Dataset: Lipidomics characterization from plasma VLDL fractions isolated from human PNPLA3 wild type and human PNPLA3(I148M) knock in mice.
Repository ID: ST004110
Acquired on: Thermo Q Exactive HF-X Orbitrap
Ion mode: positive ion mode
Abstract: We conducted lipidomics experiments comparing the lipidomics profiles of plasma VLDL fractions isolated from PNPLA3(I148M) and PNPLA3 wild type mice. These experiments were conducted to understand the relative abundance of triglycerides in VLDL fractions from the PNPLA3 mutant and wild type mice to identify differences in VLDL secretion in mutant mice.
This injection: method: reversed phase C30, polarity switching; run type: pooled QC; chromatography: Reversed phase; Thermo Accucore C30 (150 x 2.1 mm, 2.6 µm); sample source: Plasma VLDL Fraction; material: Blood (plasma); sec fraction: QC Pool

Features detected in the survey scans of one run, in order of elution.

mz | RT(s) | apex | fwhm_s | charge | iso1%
1070.055 | 1369 | 6.2e5 | 189 | - | -
261.242 | 1369 | 4.4e5 | 9 | - | -
759.752 | 1369 | 3.3e5 | 135 | - | -
371.315 | 1369 | 2.9e5 | 9 | - | -
732.724 | 1369 | 2.2e5 | 20 | - | -
214.180 | 1369 | 2.2e5 | 20 | - | -
665.460 | 1369 | 2.2e5 | 8 | - | -
802.820 | 1369 | 2.2e5 | 4 | - | -
652.642 | 1369 | 2.2e5 | 2 | - | -
202.143 | 1370 | 2.2e5 | 3 | - | -
283.187 | 1370 | 1.9e5 | 4 | - | -
232.154 | 1370 | 1.8e5 | 8 | - | -
960.895 | 1370 | 4.7e5 | 7 | 1 | 92
263.149 | 1370 | 1.9e5 | 33 | - | -
894.848 | 1371 | 2.9e5 | 6 | 1 | 65
294.227 | 1371 | 1.9e5 | 8 | - | -
806.814 | 1371 | 2.1e5 | 14 | - | -
246.120 | 1371 | 1.9e5 | 16 | - | -
659.600 | 1371 | 1.9e5 | 5 | - | -
946.879 | 1372 | 1.9e5 | 4 | - | -
897.945 | 1372 | 1.9e5 | 22 | - | -
225.207 | 1372 | 1.8e5 | 4 | - | -
1008.048 | 1372 | 1.8e5 | 3 | - | -
839.826 | 1372 | 4.7e5 | 5 | - | -
265.238 | 1372 | 2.1e5 | 11 | - | -
295.187 | 1372 | 2.0e5 | 9 | - | -
733.725 | 1373 | 2.2e5 | 21 | - | -
248.135 | 1373 | 2.1e5 | 15 | - | -
1036.079 | 1373 | 2.1e5 | 5 | - | -
309.130 | 1373 | 2.0e5 | 3 | - | -
747.679 | 1373 | 1.9e5 | 11 | - | -
950.982 | 1373 | 1.8e5 | 3 | - | -
1078.164 | 1373 | 2.8e5 | 35 | - | -
643.651 | 1374 | 2.2e5 | 2 | - | -
1105.190 | 1374 | 1.9e5 | 4 | - | -
1124.139 | 1374 | 2.3e5 | 8 | - | -
204.159 | 1375 | 1.9e5 | 7 | - | -
311.144 | 1375 | 1.8e5 | 3 | - | -
751.755 | 1375 | 1.8e5 | 3 | - | -
980.016 | 1376 | 1.8e5 | 6 | - | -
934.879 | 1376 | 6.1e5 | 9 | 1 | 80
266.173 | 1376 | 2.1e5 | 7 | - | -
1128.123 | 1377 | 2.3e5 | 17 | - | -
1007.045 | 1377 | 2.2e5 | 11 | - | -
1112.105 | 1377 | 2.1e5 | 2 | - | -
475.393 | 1377 | 2.0e5 | 19 | - | -
1071.938 | 1377 | 1.8e5 | 7 | - | -
1037.091 | 1378 | 3.0e5 | 97 | - | -
939.011 | 1378 | 2.2e5 | 13 | - | -
388.254 | 1378 | 2.1e5 | 43 | - | -
1024.045 | 1378 | 1.9e5 | 6 | - | -
313.116 | 1378 | 1.8e5 | 8 | - | -
746.675 | 1378 | 3.6e5 | 11 | - | -
954.005 | 1378 | 2.9e5 | 98 | - | -
748.524 | 1378 | 2.5e5 | 62 | - | -
769.692 | 1378 | 2.1e5 | 6 | - | -
998.033 | 1378 | 2.1e5 | 6 | - | -
390.297 | 1378 | 2.0e5 | 30 | - | -
770.692 | 1378 | 1.9e5 | 9 | - | -
1008.050 | 1378 | 2.4e5 | 2 | - | -
373.183 | 1378 | 2.1e5 | 4 | - | -
668.617 | 1378 | 2.0e5 | 6 | - | -
995.074 | 1378 | 1.9e5 | 4 | - | -
970.002 | 1379 | 2.5e5 | 20 | - | -
383.367 | 1379 | 3.9e5 | 7 | - | -
381.149 | 1379 | 3.3e5 | 207 | - | -
791.689 | 1379 | 2.0e5 | 8 | - | -
950.983 | 1379 | 1.9e5 | 7 | - | -
924.967 | 1380 | 2.0e5 | 40 | - | -
878.853 | 1380 | 1.9e5 | 5 | - | -
241.202 | 1380 | 1.9e5 | 3 | - | -
494.477 | 1380 | 1.8e5 | 2 | - | -
226.130 | 1380 | 1.8e5 | 3 | - | -
1049.132 | 1380 | 4.4e5 | 148 | - | -
1057.045 | 1380 | 2.4e5 | 43 | - | -
886.913 | 1380 | 2.1e5 | 11 | - | -
289.162 | 1380 | 1.8e5 | 7 | - | -
527.435 | 1381 | 2.5e5 | 146 | - | -
248.186 | 1381 | 2.3e5 | 10 | - | -
695.692 | 1381 | 2.3e5 | 22 | - | -
474.390 | 1381 | 5.7e5 | 239 | - | -
747.522 | 1381 | 4.5e5 | 149 | - | -
1009.060 | 1381 | 3.2e5 | 149 | 1 | 82
723.723 | 1381 | 2.5e5 | 61 | - | -
757.692 | 1381 | 2.4e5 | 21 | - | -
503.493 | 1381 | 1.8e5 | 8 | - | -
789.787 | 1381 | 1.8e5 | 9 | - | -
642.618 | 1382 | 4.5e5 | 5 | 1 | 53
952.999 | 1382 | 3.0e5 | 51 | - | -
751.755 | 1382 | 2.0e5 | 6 | - | -
909.978 | 1382 | 5.2e5 | 149 | - | -
677.662 | 1382 | 2.8e5 | 23 | - | -
1066.128 | 1382 | 2.1e5 | 12 | - | -
267.156 | 1382 | 1.9e5 | 3 | - | -
966.884 | 1383 | 2.5e5 | 4 | - | -
1105.190 | 1383 | 2.2e5 | 18 | - | -
1097.113 | 1383 | 2.2e5 | 6 | - | -
248.045 | 1383 | 1.8e5 | 9 | - | -
219.086 | 1383 | 2.2e5 | 18 | - | -
834.845 | 1383 | 2.0e5 | 17 | - | -
542.426 | 1383 | 1.9e5 | 5 | - | -
286.237 | 1383 | 1.9e5 | 5 | - | -
925.975 | 1383 | 1.9e5 | 16 | - | -
1112.103 | 1383 | 1.8e5 | 3 | - | -
986.901 | 1384 | 2.7e5 | 6 | - | -
230.124 | 1384 | 2.0e5 | 6 | - | -
1036.080 | 1384 | 2.0e5 | 7 | - | -
717.723 | 1384 | 1.9e5 | 4 | - | -
510.404 | 1384 | 3.1e5 | 133 | - | -
1085.076 | 1384 | 2.1e5 | 15 | - | -
577.512 | 1384 | 2.0e5 | 10 | - | -
269.160 | 1384 | 2.0e5 | 21 | - | -
221.101 | 1384 | 1.9e5 | 3 | - | -
802.820 | 1384 | 1.8e5 | 6 | - | -
908.863 | 1385 | 5.3e5 | 6 | 1 | 61
913.938 | 1385 | 3.0e5 | 209 | 1 | 62
771.671 | 1385 | 2.4e5 | 23 | - | -
752.520 | 1385 | 2.2e5 | 21 | - | -
241.129 | 1385 | 2.1e5 | 26 | - | -
308.243 | 1385 | 2.1e5 | 13 | - | -
210.160 | 1385 | 2.0e5 | 16 | - | -
995.073 | 1385 | 2.4e5 | 8 | - | -
540.447 | 1385 | 2.0e5 | 9 | - | -
378.357 | 1386 | 1.9e5 | 13 | - | -
961.897 | 1386 | 1.8e5 | 4 | - | -
648.629 | 1386 | 1.9e5 | 11 | - | -
1100.091 | 1387 | 2.3e5 | 20 | - | -
241.202 | 1387 | 2.0e5 | 2 | - | -
1065.121 | 1387 | 2.0e5 | 14 | - | -
876.759 | 1387 | 2.0e5 | 18 | - | -
409.254 | 1387 | 3.2e5 | 153 | - | -
960.895 | 1387 | 2.3e5 | 6 | - | -
967.042 | 1387 | 2.2e5 | 13 | - | -
1007.045 | 1387 | 1.9e5 | 8 | - | -
289.162 | 1387 | 1.8e5 | 9 | - | -
955.952 | 1388 | 2.4e5 | 21 | - | -
248.124 | 1388 | 2.0e5 | 7 | - | -
421.351 | 1388 | 2.0e5 | 12 | - | -
971.005 | 1388 | 1.8e5 | 6 | - | -
408.331 | 1388 | 1.8e5 | 24 | - | -
633.630 | 1388 | 2.0e5 | 3 | - | -
227.186 | 1388 | 1.9e5 | 4 | - | -
814.857 | 1388 | 1.8e5 | 4 | - | -
235.130 | 1389 | 2.0e5 | 12 | - | -
267.156 | 1389 | 1.9e5 | 13 | - | -
1038.097 | 1389 | 1.8e5 | 5 | - | -
746.663 | 1389 | 2.8e5 | 9 | - | -
430.364 | 1389 | 2.0e5 | 32 | - | -
620.599 | 1389 | 1.8e5 | 14 | - | -
204.159 | 1390 | 1.9e5 | 18 | - | -
658.509 | 1390 | 1.8e5 | 10 | - | -
1035.077 | 1390 | 1.8e5 | 5 | - | -
746.675 | 1390 | 3.1e5 | 9 | - | -
325.161 | 1390 | 2.3e5 | 4 | - | -
730.762 | 1390 | 2.0e5 | 6 | - | -
995.010 | 1390 | 1.8e5 | 5 | - | -
914.941 | 1391 | 1.9e5 | 5 | - | -
945.902 | 1391 | 3.0e5 | 6 | - | -
1041.049 | 1391 | 2.7e5 | 88 | - | -
723.722 | 1391 | 2.1e5 | 17 | - | -
730.683 | 1392 | 3.6e5 | 55 | - | -
384.347 | 1392 | 1.8e5 | 2 | - | -
862.877 | 1392 | 2.3e5 | 10 | - | -
437.193 | 1393 | 1.9e5 | 9 | - | -
944.900 | 1393 | 3.4e5 | 8 | - | -
409.198 | 1393 | 2.0e5 | 12 | - | -
248.112 | 1393 | 1.8e5 | 5 | - | -
1007.045 | 1394 | 2.3e5 | 17 | 1 | 83
415.303 | 1394 | 2.1e5 | 7 | - | -
278.269 | 1394 | 1.8e5 | 4 | - | -
1071.938 | 1395 | 2.0e5 | 15 | 1 | 76
221.101 | 1395 | 1.8e5 | 10 | - | -
494.477 | 1395 | 1.8e5 | 15 | - | -
287.146 | 1395 | 1.8e5 | 7 | - | -
1012.014 | 1395 | 4.2e5 | 173 | - | -
964.910 | 1395 | 3.2e5 | 91 | - | -
733.724 | 1395 | 2.2e5 | 11 | - | -
1112.104 | 1395 | 2.0e5 | 15 | - | -
222.135 | 1395 | 1.8e5 | 7 | - | -
790.686 | 1396 | 6.7e5 | 149 | - | -
966.042 | 1396 | 5.8e5 | 148 | - | -
726.610 | 1396 | 2.2e5 | 33 | - | -
1038.097 | 1396 | 2.2e5 | 7 | - | -
970.001 | 1396 | 2.0e5 | 3 | - | -
265.238 | 1396 | 2.0e5 | 14 | - | -
202.138 | 1396 | 2.0e5 | 27 | - | -
577.512 | 1396 | 1.9e5 | 13 | - | -
685.435 | 1396 | 1.9e5 | 10 | - | -
268.139 | 1396 | 1.8e5 | 3 | - | -
910.980 | 1396 | 1.8e5 | 5 | - | -
1013.018 | 1397 | 2.6e5 | 196 | - | -
257.160 | 1397 | 2.2e5 | 31 | - | -
241.069 | 1397 | 1.9e5 | 16 | - | -
309.130 | 1397 | 1.9e5 | 17 | - | -
755.677 | 1397 | 1.8e5 | 4 | - | -
289.162 | 1397 | 2.3e5 | 3 | - | -
265.202 | 1397 | 2.1e5 | 14 | - | -
226.130 | 1397 | 1.9e5 | 7 | - | -
751.632 | 1397 | 1.9e5 | 9 | - | -
679.635 | 1397 | 1.8e5 | 10 | - | -
